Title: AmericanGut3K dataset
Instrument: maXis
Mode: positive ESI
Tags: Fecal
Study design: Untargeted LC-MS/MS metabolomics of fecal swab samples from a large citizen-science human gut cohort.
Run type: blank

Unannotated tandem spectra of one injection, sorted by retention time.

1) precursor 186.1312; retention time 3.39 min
mz,intensity
76.024,10
118.942,11
127.093,15
128.947,15
145.108,32
163.113,100
164.114,20
181.125,65
181.948,21
186.129,27

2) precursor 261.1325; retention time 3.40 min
mz,intensity
95.016,9
169.972,9
175.075,6
211.996,7
217.055,7
219.104,9
239.133,8
239.958,8
244.153,5
261.132,100

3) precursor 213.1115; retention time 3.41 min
mz,intensity
102.077,7
109.068,7
116.005,8
132.028,8
139.076,7
162.008,8
195.144,7
200.044,10
203.037,8
213.110,100

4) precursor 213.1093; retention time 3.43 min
mz,intensity
84.960,10
141.088,6
145.104,7
153.093,7
177.122,6
179.098,7
195.131,7
197.018,6
211.038,5
213.109,100

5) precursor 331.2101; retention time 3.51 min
mz,intensity
97.069,2
148.085,2
153.125,2
190.197,3
253.070,2
309.173,2
326.392,2
329.130,2
329.194,14
331.209,100

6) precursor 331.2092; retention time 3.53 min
mz,intensity
105.075,1
149.064,1
161.098,1
241.123,1
255.154,1
261.940,1
271.256,1
297.272,1
329.195,15
331.208,100

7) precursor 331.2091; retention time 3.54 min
mz,intensity
171.014,1
223.121,1
227.205,1
240.907,1
250.868,1
256.142,1
287.101,1
305.015,1
329.195,17
331.210,100

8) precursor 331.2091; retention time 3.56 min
mz,intensity
214.981,1
215.023,1
227.198,2
246.871,1
274.040,1
295.144,1
307.209,2
310.060,1
329.192,19
331.210,100

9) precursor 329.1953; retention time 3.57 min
mz,intensity
89.047,4
114.063,5
137.069,6
195.122,4
283.173,7
307.219,6
311.231,4
314.207,5
327.181,12
329.194,100

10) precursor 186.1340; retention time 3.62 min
mz,intensity
75.028,19
127.095,16
145.102,11
149.094,7
155.977,11
159.009,10
163.115,100
181.128,30
182.160,8
186.132,15

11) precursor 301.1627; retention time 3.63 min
mz,intensity
202.963,6
212.952,10
221.102,7
248.179,8
253.129,7
258.154,6
283.181,6
299.159,6
299.190,7
301.165,100

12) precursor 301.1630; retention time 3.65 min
mz,intensity
141.055,11
177.112,11
178.954,11
186.943,11
201.074,10
214.989,10
216.073,11
235.973,13
283.174,35
301.161,100

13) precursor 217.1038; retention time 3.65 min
mz,intensity
122.108,3
151.942,4
166.949,10
184.954,5
198.182,4
212.939,4
212.988,3
214.035,4
215.085,10
217.103,100

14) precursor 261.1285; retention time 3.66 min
mz,intensity
132.960,7
143.001,6
151.102,6
184.952,9
185.047,9
209.099,11
214.084,7
243.083,6
244.924,6
261.131,100

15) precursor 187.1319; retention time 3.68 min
mz,intensity
75.022,11
83.086,10
127.095,28
135.947,8
145.105,32
163.115,100
163.942,12
164.113,22
181.125,21
187.129,13

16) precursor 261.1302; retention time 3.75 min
mz,intensity
172.021,12
178.947,7
182.130,9
200.064,11
200.104,9
204.008,8
216.131,7
218.136,6
229.027,6
261.131,100

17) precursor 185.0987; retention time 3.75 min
mz,intensity
75.026,11
107.054,9
115.057,11
125.964,11
142.969,6
145.102,15
159.976,8
163.115,100
181.127,27
185.096,6

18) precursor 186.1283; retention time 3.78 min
mz,intensity
75.025,5
99.061,4
127.094,10
145.103,8
146.107,4
163.115,100
164.116,13
181.127,25
181.951,9
186.128,18

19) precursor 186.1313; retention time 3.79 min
mz,intensity
75.024,7
79.020,7
107.053,7
128.947,6
145.107,17
163.115,100
164.118,8
181.126,20
181.947,16
186.130,8

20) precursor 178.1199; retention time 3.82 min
mz,intensity
95.060,5
100.077,5
115.065,4
119.053,13
140.993,4
159.084,3
161.060,3
165.980,2
178.121,100

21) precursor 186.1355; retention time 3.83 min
mz,intensity
89.038,6
93.036,22
127.094,12
145.106,16
153.097,6
163.115,100
181.129,36
182.132,5
183.988,7
186.133,19

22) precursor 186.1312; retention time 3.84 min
mz,intensity
75.025,13
95.093,5
127.092,9
133.052,5
145.104,36
163.115,100
169.123,8
181.126,52
182.128,8
186.133,44

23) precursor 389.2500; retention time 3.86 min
mz,intensity
82.040,7
90.054,7
105.065,6
127.087,8
153.094,7
163.079,7
215.139,6
237.042,7
387.242,9
389.252,100

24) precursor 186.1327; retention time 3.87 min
mz,intensity
79.022,16
107.051,15
121.067,7
127.093,7
145.104,28
162.906,8
163.116,100
164.121,15
181.126,30
182.127,7

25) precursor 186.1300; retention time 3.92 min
mz,intensity
89.042,14
127.093,13
135.949,6
145.105,27
149.137,6
153.024,5
163.115,100
164.114,19
181.125,48
186.133,27

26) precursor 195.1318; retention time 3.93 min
mz,intensity
89.062,100
107.069,28
109.026,27
133.066,34
133.085,79
141.963,34
143.943,31
149.131,26
151.100,25
186.931,28

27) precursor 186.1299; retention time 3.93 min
mz,intensity
75.026,25
79.021,14
97.047,6
127.094,15
145.105,21
150.963,6
163.115,100
164.117,7
181.124,42
186.131,17

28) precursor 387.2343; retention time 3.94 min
mz,intensity
97.063,5
141.125,4
177.111,4
187.140,4
280.825,4
281.129,4
315.098,4
369.837,4
385.296,4
387.236,100

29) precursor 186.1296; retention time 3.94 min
mz,intensity
75.023,11
127.092,16
128.096,5
145.105,16
152.080,5
163.115,100
164.116,7
181.125,25
181.940,6
186.130,22

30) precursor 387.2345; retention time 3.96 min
mz,intensity
147.118,3
153.037,3
229.074,3
255.241,3
283.126,3
295.227,4
368.273,3
371.234,3
385.207,5
387.236,100
